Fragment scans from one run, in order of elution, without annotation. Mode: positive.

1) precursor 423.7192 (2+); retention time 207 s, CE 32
(423.719,100), (414.714,94), (84.044,44), (415.213,32), (358.172,32), (110.071,29), (136.076,29), (159.077,27), (88.039,20), (367.177,17), (102.055,14), (70.065,13), (86.096,13), (182.080,12), (141.067,12), (294.677,11), (129.102,10), (84.080,10), (502.890,9), (124.039,9), (238.134,9), (165.054,8)

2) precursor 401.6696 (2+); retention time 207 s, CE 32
(70.065,100), (116.070,70), (392.699,57), (87.056,43), (185.056,31), (84.045,29), (88.040,25), (72.081,23), (86.096,23), (374.693,22), (70.029,20), (573.260,18), (129.104,18), (393.195,16), (110.071,16), (458.212,13), (629.228,13), (84.081,12), (168.029,12), (115.087,11), (102.054,11), (336.156,11)

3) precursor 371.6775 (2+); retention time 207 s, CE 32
(371.679,100), (110.071,49), (86.097,41), (314.164,24), (88.039,24), (292.133,19), (265.119,12), (362.675,12), (175.071,11), (70.065,11), (306.132,11), (132.102,10), (130.049,10), (292.635,10), (353.132,8), (540.285,7), (315.138,7), (112.088,6), (363.164,6), (216.966,6), (349.147,5), (115.054,5)

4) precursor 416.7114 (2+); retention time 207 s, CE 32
(407.708,100), (416.710,90), (84.045,44), (86.097,36), (129.103,30), (408.206,30), (389.695,25), (102.055,22), (110.071,21), (351.163,19), (84.081,18), (70.065,16), (333.154,15), (360.168,13), (390.197,11), (335.667,8), (129.066,8), (202.597,8), (74.060,8), (175.119,7), (262.140,7), (117.110,7)

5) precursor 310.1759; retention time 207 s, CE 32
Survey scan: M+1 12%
(213.123,100), (310.180,57), (70.065,53), (126.054,19), (116.071,17), (195.113,17), (136.081,13), (98.060,11), (147.077,11), (110.072,9), (130.050,6), (213.169,5), (263.905,5), (84.045,4)

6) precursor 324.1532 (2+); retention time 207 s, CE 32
(187.108,100), (433.203,75), (72.081,34), (102.055,23), (231.079,22), (70.065,19), (88.040,16), (142.087,16), (84.044,15), (127.087,15), (130.049,14), (239.145,13), (157.109,13), (152.056,13), (415.192,12), (286.154,12), (169.097,10), (434.201,10), (57.286,10), (266.637,9), (241.130,9), (80.665,9)

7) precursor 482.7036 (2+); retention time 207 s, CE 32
(110.071,100), (136.076,27), (209.140,25), (84.044,21), (237.135,14), (478.468,12), (182.081,12), (164.118,9), (165.055,9), (478.710,9), (87.055,9), (72.081,8), (352.161,6), (474.208,5), (101.071,5), (423.199,5), (156.077,5), (334.150,5), (471.719,5), (83.060,5), (88.039,5), (84.081,5)

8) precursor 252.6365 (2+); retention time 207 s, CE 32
(209.111,100), (120.080,83), (63.271,20), (193.048,20), (63.279,17), (98.984,16)

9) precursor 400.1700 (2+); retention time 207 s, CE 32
(110.072,100), (136.076,55), (84.044,54), (84.081,27), (120.082,27), (508.568,27), (70.066,25), (129.103,23), (502.885,23), (182.082,19), (165.055,14), (88.039,12), (86.097,12), (137.079,12), (247.113,10), (111.075,10), (72.081,9), (253.096,9), (735.258,9), (268.098,9), (101.072,8), (638.084,8)

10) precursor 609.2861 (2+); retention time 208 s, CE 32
(609.289,100), (129.102,54), (84.081,16), (130.049,14), (110.072,14), (234.108,13), (147.076,13), (102.054,12), (84.045,12), (594.530,12), (594.874,12), (603.169,9), (186.126,9), (461.148,7), (1011.624,7), (423.009,7)

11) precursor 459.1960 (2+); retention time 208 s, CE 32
(129.102,100), (229.082,89), (185.092,75), (102.055,54), (661.314,52), (84.044,52), (262.139,50), (84.081,44), (72.081,38), (240.135,34), (257.076,32), (213.087,30), (101.071,25), (239.151,23), (145.061,21), (373.172,19), (172.061,18), (662.319,17), (272.125,17), (211.073,15), (372.191,14), (128.034,13)

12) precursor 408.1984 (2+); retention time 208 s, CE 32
(129.102,100), (84.081,49), (408.199,35), (363.167,29), (240.134,28), (84.045,26), (262.140,23), (270.109,22), (327.131,20), (373.172,19), (101.071,19), (242.114,18), (72.081,17), (128.070,17), (399.686,16), (381.176,15), (546.291,15), (239.151,14), (390.197,12), (252.143,12), (134.045,11), (110.059,11)

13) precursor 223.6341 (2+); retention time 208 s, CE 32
(226.044,100), (207.033,98), (227.021,37), (209.011,30), (208.032,21), (210.011,7), (228.023,7), (191.002,6)

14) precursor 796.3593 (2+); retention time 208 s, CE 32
(796.355,100), (110.071,20), (253.093,9), (645.812,8), (787.359,7), (703.324,7), (787.850,7), (646.325,5), (703.815,5), (705.811,3), (1153.564,3), (788.354,3), (554.191,3), (1038.521,3), (368.123,3), (136.089,3), (293.115,3), (292.130,2), (225.100,2), (129.103,2), (439.152,2), (637.299,2)

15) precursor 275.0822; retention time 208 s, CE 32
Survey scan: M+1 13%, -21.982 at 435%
(231.094,100), (85.028,93), (148.845,73), (84.080,60)

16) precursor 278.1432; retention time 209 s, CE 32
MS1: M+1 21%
(205.987,100), (82.074,57), (215.827,51), (112.112,49), (99.080,47), (81.070,45), (90.948,42)

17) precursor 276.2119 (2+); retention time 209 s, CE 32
(81.070,100), (84.045,86), (99.080,46), (86.097,46), (112.112,43), (218.168,39), (84.081,39), (70.065,38), (58.066,28), (233.114,28), (335.174,26), (98.097,23), (129.139,22), (412.511,19), (267.697,18), (210.208,17), (69.839,16), (322.222,15)

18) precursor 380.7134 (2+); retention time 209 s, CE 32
(86.096,100), (185.165,91), (129.102,76), (72.081,39), (548.267,34), (213.159,24), (186.124,17), (84.081,17), (530.257,14), (419.224,10), (402.200,8), (384.188,8), (234.108,8), (297.158,8), (315.165,7), (110.072,6), (147.077,6), (549.263,5), (186.165,5), (185.203,4), (362.203,4), (324.170,4)

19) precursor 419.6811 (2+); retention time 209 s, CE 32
(419.681,100), (129.102,49), (102.055,17), (84.081,15), (240.138,11), (84.044,9), (147.077,8), (816.375,7), (130.050,7), (670.311,5), (241.083,4), (346.209,4), (110.071,4), (364.105,4), (213.086,4), (411.172,3), (342.130,3), (259.091,3), (140.071,3), (195.076,3), (324.119,3), (101.071,3)

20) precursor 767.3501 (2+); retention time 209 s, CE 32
(767.351,100), (129.102,22), (110.071,20), (714.831,8), (758.356,7), (347.228,6), (195.088,5), (658.293,5), (1187.467,5), (621.225,4), (715.329,4), (705.811,4), (593.227,4), (244.131,3), (594.236,3), (226.119,3), (167.093,3), (355.133,3), (678.257,3), (758.852,3), (227.067,2), (943.399,2)

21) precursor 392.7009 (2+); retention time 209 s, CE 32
(392.701,100), (86.097,62), (110.072,59), (70.065,36), (74.060,31), (149.024,28), (116.071,27), (84.044,25), (554.301,18), (150.026,18), (203.105,17), (84.082,16), (72.081,14), (231.100,13), (88.040,13), (87.055,13), (185.165,12), (302.784,12), (571.262,12), (313.159,11), (112.086,11), (166.097,11)

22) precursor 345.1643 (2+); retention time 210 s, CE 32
(201.124,100), (70.065,48), (289.162,43), (461.210,43), (86.096,40), (132.102,23), (110.072,18), (84.044,16), (258.144,16), (335.620,15), (229.118,12), (129.102,11), (141.103,11), (272.136,11), (120.078,10), (145.061,10), (175.118,9), (74.060,9), (146.485,8), (66.152,8)

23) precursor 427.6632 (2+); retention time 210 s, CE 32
(427.666,100), (84.044,53), (136.076,53), (110.072,43), (159.077,39), (88.039,35), (141.067,18), (405.648,18), (84.081,18), (419.146,17), (501.882,15), (165.055,14), (187.072,13), (124.040,12), (302.774,12), (354.620,11)

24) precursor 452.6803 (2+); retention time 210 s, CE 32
(110.072,100), (452.681,32), (209.141,23), (84.044,15), (253.094,13), (237.132,12), (84.081,7), (86.096,7), (260.800,7), (70.065,7), (164.116,6), (72.938,6), (83.059,5)

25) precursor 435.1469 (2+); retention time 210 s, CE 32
(384.137,100), (362.122,100), (84.045,72), (102.055,63), (413.638,52), (362.621,43), (352.024,37), (130.050,36), (110.071,33), (147.077,32), (84.081,31), (384.636,30), (426.643,27), (240.990,27), (129.102,27), (324.030,23), (70.065,22), (413.141,17), (312.065,17), (350.040,17), (340.602,16), (435.150,14)

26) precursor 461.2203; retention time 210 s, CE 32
(110.072,100), (84.045,66), (84.081,45), (102.056,43), (129.102,42), (214.008,38), (234.093,35), (60.045,35), (70.066,34), (240.754,32)

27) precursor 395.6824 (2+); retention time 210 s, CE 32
(110.072,100), (84.044,21), (129.102,17), (209.141,17), (72.081,14), (84.081,11), (352.163,11), (237.134,11), (381.170,10), (334.155,9), (136.075,8), (355.161,6), (101.071,6), (497.208,6), (503.235,5), (515.781,5), (79.099,5)

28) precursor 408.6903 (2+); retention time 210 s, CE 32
(129.102,100), (102.055,78), (140.071,66), (84.044,58), (130.051,43), (185.092,40), (346.205,39), (147.077,37), (213.086,29), (84.081,28), (475.249,27), (240.134,25), (167.082,25), (195.076,18), (218.113,18), (74.060,18), (440.214,17), (293.648,16), (329.179,14), (241.083,14), (422.205,14), (457.238,11)

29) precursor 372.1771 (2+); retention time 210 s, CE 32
(129.102,100), (110.071,97), (84.081,90), (84.045,89), (102.055,53), (72.081,38), (106.050,34), (130.050,30), (362.617,28), (60.045,28), (170.058,24), (147.078,23), (340.119,22), (136.076,21), (354.120,21), (363.120,18), (241.084,17), (320.613,15), (240.135,15), (69.478,13)

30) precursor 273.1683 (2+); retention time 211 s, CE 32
(86.096,100), (185.165,40), (315.166,36), (204.134,36), (129.102,30), (72.081,24), (84.081,23), (432.245,22), (333.176,21), (147.113,15), (130.086,15), (186.124,8), (213.161,8), (258.901,7), (273.171,6), (201.124,6), (433.251,5), (316.173,5)

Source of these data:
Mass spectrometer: Thermo Q Exactive HF-X Orbitrap
Study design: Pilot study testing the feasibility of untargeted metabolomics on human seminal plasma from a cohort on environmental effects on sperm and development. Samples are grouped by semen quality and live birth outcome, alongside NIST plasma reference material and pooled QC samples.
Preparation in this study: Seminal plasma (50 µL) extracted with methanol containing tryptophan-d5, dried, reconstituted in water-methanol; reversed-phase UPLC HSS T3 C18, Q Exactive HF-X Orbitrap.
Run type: pooled QC
This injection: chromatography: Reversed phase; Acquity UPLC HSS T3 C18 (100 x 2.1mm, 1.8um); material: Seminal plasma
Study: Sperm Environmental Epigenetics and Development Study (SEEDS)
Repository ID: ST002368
